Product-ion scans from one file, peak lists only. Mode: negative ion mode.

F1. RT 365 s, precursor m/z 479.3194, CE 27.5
over 25%: 479.320

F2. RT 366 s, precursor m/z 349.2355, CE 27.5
over 25%: 281.248
5 to 25%: 349.236
up to 5%: 69.206

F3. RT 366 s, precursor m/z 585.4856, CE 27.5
over 25%: 281.249; 61.988

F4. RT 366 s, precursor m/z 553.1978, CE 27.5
over 25%: 112.986; 349.236; 281.249
5 to 25%: 68.966; 69.011; 277.122

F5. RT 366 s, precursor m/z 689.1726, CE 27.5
over 25%: 112.986; 68.944

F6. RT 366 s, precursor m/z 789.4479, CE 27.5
over 25%: 349.236; 68.943; 281.248; 69.032; 112.986; 129.976

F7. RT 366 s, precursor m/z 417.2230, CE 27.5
over 25%: 281.248; 112.986; 349.236
5 to 25%: 69.134

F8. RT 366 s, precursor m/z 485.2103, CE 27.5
over 25%: 112.986; 349.236; 281.249

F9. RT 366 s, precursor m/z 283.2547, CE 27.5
over 25%: 283.258
5 to 25%: 69.087; 98.335

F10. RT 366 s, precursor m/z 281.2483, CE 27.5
over 25%: 281.248
up to 5%: 68.976; 69.088

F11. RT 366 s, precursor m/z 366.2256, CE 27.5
over 25%: 61.988
up to 5%: 366.226

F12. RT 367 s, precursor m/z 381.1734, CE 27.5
over 25%: 381.174; 116.929; 99.926; 115.921
5 to 25%: 68.926; 68.916; 68.964; 69.084
